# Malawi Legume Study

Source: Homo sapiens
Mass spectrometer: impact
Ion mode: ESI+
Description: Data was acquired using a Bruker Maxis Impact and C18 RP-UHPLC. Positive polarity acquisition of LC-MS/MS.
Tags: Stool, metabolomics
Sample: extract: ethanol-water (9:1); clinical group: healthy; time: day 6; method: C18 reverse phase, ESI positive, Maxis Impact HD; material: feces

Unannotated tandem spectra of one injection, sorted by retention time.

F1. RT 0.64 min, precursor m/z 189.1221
#mass/charge abundance
75.0573 7
84.9605 5
86.0986 56
86.9896 5
93.0735 5
121.9644 7
126.8450 5
132.0766 9
132.1019 84
133.1027 9
142.1208 14
143.1178 100
144.1193 8
162.0058 9
162.1109 4
166.9155 4
170.0305 5
171.1120 8
176.0850 6
189.1192 51

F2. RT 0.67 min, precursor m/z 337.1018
#mass/charge abundance
84.0490 4
120.0795 5
123.0893 7
133.0793 5
178.1076 6
179.0767 5
211.9403 4
222.0677 4
231.0134 5
235.0089 4
256.0647 5
281.1482 18
290.0754 6
295.1976 7
299.3346 5
301.1663 5
309.1136 5
316.1178 5
317.1716 7
318.1690 8
320.1559 5
337.1017 100

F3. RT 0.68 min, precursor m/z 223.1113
#mass/charge abundance
118.0673 6
119.0720 14
120.0803 16
158.0949 21
176.1057 100
177.1097 17
223.1128 10

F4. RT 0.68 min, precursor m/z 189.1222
#mass/charge abundance
86.0636 5
86.0988 85
113.9635 6
117.0249 8
121.9724 7
128.9842 6
132.1021 100
133.1057 5
138.0693 6
142.1205 8
143.0741 7
143.1179 83
152.0918 8
162.0117 6
165.9364 6
167.9715 12
171.1140 18
171.1462 6
175.0916 7
180.0137 6
184.0205 5
189.1205 74

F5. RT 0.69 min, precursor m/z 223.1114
#mass/charge abundance
118.0647 4
119.0722 9
120.0805 5
158.0961 19
176.1059 100
177.1093 13
223.1129 5

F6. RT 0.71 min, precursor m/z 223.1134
#mass/charge abundance
119.0720 9
120.0791 7
158.0952 16
176.1056 100
177.1069 9
223.1143 7

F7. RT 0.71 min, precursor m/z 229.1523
#mass/charge abundance
103.0750 10
114.0545 7
116.0680 8
121.0623 20
121.9570 6
134.0687 12
147.0804 7
158.9919 13
161.9790 11
163.9378 12
170.9827 9
174.0921 8
175.1434 7
177.0150 6
181.9478 14
181.9619 15
186.9566 7
187.1111 14
201.0180 9
207.0570 8
220.0388 8
229.1504 100

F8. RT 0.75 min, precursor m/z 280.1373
#mass/charge abundance
116.0703 48
136.0749 100
137.0767 17
280.1370 14

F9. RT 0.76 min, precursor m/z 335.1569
#mass/charge abundance
81.0724 16
86.0999 15
113.0823 15
123.0546 18
130.0647 13
132.0743 15
135.0679 39
136.0618 22
142.1235 13
159.0126 17
176.1010 13
179.1231 13
192.1008 74
193.1029 17
203.0551 13
205.0530 14
208.0483 13
255.1057 21
272.7990 13
331.2109 28
333.1574 23
335.1552 100

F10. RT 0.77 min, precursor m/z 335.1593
#mass/charge abundance
85.0497 11
123.0565 22
125.0331 14
132.1032 24
135.0674 29
137.0585 13
159.0956 13
166.9526 13
174.0802 12
192.1014 100
235.1373 13
255.1651 11
266.0415 16
275.1194 15
311.8828 14
312.9992 12
316.1216 17
317.1259 15
331.2132 13
332.2152 12
333.2025 24
335.1550 58

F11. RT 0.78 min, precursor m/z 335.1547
#mass/charge abundance
124.0592 12
136.0617 10
140.0776 8
141.0070 8
145.0668 7
147.0745 10
150.0644 13
151.1002 9
159.0896 13
174.0903 8
192.1006 100
193.1048 12
214.1652 7
253.0628 7
280.9418 7
298.0852 7
316.1210 8
324.6748 9
329.7179 7
333.1091 10
333.2109 9
335.1574 32

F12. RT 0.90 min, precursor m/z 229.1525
#mass/charge abundance
86.0988 76
87.0431 4
87.1027 12
89.0612 4
105.0362 4
116.0710 80
117.0710 6
118.0662 4
118.0882 4
121.0653 74
122.0698 9
132.1013 7
138.8984 4
142.9935 3
151.0266 3
163.9411 5
186.9525 4
193.1340 4
204.9619 4
213.0888 5
219.0218 5
229.1508 100

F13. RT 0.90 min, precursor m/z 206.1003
#mass/charge abundance
118.0664 9
144.0804 15
146.0588 39
159.0902 9
170.0603 6
188.0691 100
189.0750 6

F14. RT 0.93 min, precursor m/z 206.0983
#mass/charge abundance
118.0661 15
130.0647 5
132.0817 8
144.0788 12
146.0597 40
147.0630 4
159.0885 8
188.0692 100
189.0723 9

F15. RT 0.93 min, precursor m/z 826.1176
#mass/charge abundance
86.0154 5
146.0612 13
188.0676 29
203.0514 13
203.1397 5
205.0977 46
254.9263 5
287.9541 6
366.1072 5
395.9641 6
396.4823 5
402.0358 5
428.0135 5
507.5133 6
602.0903 6
621.9272 11
621.9708 9
622.0320 100
623.0364 20
623.0720 9
679.1436 5
819.4561 5

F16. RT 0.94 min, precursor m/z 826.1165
#mass/charge abundance
144.0800 8
146.0539 5
188.0686 19
205.0950 30
349.9762 5
353.9565 5
383.0327 5
462.3869 5
492.0706 4
534.6539 5
540.0106 11
543.8293 4
621.9214 7
621.9736 9
622.0249 100
623.0316 14
642.3652 4
644.0157 7
654.9302 5
665.6573 6
717.8140 6
764.1890 5

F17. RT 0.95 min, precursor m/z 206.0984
#mass/charge abundance
118.0651 13
132.0798 5
143.0720 7
144.0798 13
146.0592 38
159.0911 12
170.0582 7
188.0694 100
189.0720 12

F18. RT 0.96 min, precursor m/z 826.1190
#mass/charge abundance
146.0584 10
188.0663 20
203.0529 6
205.0978 34
245.9334 6
287.9469 5
291.9415 4
293.0184 5
362.9038 4
475.9866 7
491.9572 5
540.0247 5
541.0061 4
601.2424 5
621.9713 6
622.0283 100
623.0311 23
711.2159 4

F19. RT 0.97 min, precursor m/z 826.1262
#mass/charge abundance
144.0783 4
146.0597 5
188.0713 28
203.0512 10
205.0972 39
290.9251 5
369.0372 4
375.0037 4
514.0873 4
528.0496 4
539.9998 5
621.9145 6
622.0293 100
623.0248 7
675.1815 5
705.9211 5
733.2662 4

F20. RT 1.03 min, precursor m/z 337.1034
#mass/charge abundance
120.0831 5
121.0984 5
128.1068 11
146.0559 4
156.0642 6
192.1145 4
194.0478 9
230.9332 7
265.0076 6
265.0600 6
270.8745 4
291.1253 5
291.9220 6
301.1071 5
310.1812 4
312.9600 5
319.1263 4
320.8099 6
330.0632 6
331.2122 9
335.2142 4
337.1007 100

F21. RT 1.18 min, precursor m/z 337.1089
#mass/charge abundance
120.0818 26
135.0664 19
157.0730 25
161.0112 22
174.0858 53
185.0642 28
192.0984 100
208.0618 25
233.0180 17
235.0161 20
235.1391 16
241.0759 22
269.1128 19
281.1593 26
305.8671 22
313.9415 17
316.2204 22
318.1603 22
322.1049 25
325.1699 24
330.9188 17
331.1925 26

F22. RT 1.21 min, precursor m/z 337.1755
#mass/charge abundance
112.9912 15
117.0562 20
124.1156 13
135.0683 44
164.1193 19
174.0755 15
174.0928 19
186.1108 19
190.9603 15
191.1127 16
192.1012 100
193.1008 26
195.1142 13
226.9946 20
228.9494 16
231.0336 16
255.0930 23
259.2431 16
299.1611 20
303.9601 14
325.0789 20
335.2051 15

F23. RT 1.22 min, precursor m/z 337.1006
#mass/charge abundance
135.0665 11
136.9987 5
141.0676 5
168.0692 6
176.0852 5
191.1298 4
192.0998 13
193.1009 8
203.9473 4
228.9866 6
232.0978 5
236.9742 5
242.0822 4
261.0408 9
264.0752 6
271.1018 4
280.9306 5
290.9090 6
304.0741 6
314.9328 4
320.3932 6
337.1049 100

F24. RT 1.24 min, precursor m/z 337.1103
#mass/charge abundance
121.0706 41
127.0419 43
127.0951 37
159.1191 40
174.0903 67
181.0059 53
185.0202 36
192.1022 100
193.1024 46
194.0490 41
219.0156 37
230.0677 39
238.9736 51
281.1410 49
282.1266 36
287.9574 37
299.1596 34
308.1328 46
310.8312 57
322.1654 34
334.6557 36
335.1891 41

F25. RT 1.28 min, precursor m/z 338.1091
#mass/charge abundance
81.0721 16
99.0795 14
112.0705 11
119.9539 19
136.0645 13
144.0638 11
149.0156 15
192.0992 33
196.1231 14
201.0077 12
207.0467 12
230.0823 14
233.0297 21
262.8352 18
267.2027 15
278.8846 13
283.9326 17
294.2285 17
301.1794 12
319.0607 13
333.2075 14
338.1079 100

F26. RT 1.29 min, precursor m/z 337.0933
#mass/charge abundance
84.0822 42
120.0778 35
133.1062 40
143.1161 35
155.0834 47
166.0847 39
174.0857 33
179.0779 32
192.0994 100
204.0319 46
204.9853 47
240.0656 40
245.9189 37
250.9830 35
268.1288 37
299.0978 33
300.1650 40
301.1228 51
311.1727 39
316.1642 40
322.2086 39
331.2188 51

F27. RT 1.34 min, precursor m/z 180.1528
#mass/charge abundance
108.0816 65
119.0877 70
123.0925 75
135.0468 70
138.0909 50
141.9566 100
144.9776 52
148.9334 100
157.9756 95
159.9708 48
162.0582 40
174.9813 43
180.1548 70

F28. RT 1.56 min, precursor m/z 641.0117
#mass/charge abundance
253.9142 44
313.9515 44
325.8590 60
344.0817 48
388.9915 70
407.9936 46
450.0027 56
482.2408 46
484.5140 68
491.2950 56
497.5493 68
504.8688 56
508.0604 66
524.9684 48
532.3203 54
564.1029 42
569.0049 100
602.0182 94
602.7733 58
608.5460 60
622.0182 54
641.0038 76

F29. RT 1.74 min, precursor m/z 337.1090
#mass/charge abundance
120.0670 44
131.0655 51
140.0679 47
159.0865 42
165.1019 67
173.0116 60
185.1274 76
194.0424 51
217.9702 69
229.1213 53
250.9316 44
252.0928 51
266.9702 56
282.9217 56
283.0214 44
288.1503 53
294.1906 40
295.8918 49
320.9137 98
331.2128 100
333.1620 47
335.0885 42

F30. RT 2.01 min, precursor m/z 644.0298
#mass/charge abundance
141.1095 65
204.0889 50
253.1182 67
332.0273 65
342.9089 50
346.0615 63
354.4007 54
356.1361 46
377.0971 65
425.7154 60
426.9672 46
436.8771 54
446.3237 63
499.0523 50
520.5012 56
523.6641 56
559.3411 71
576.7144 100
609.2599 50
621.9481 46
623.0096 81
633.9187 54
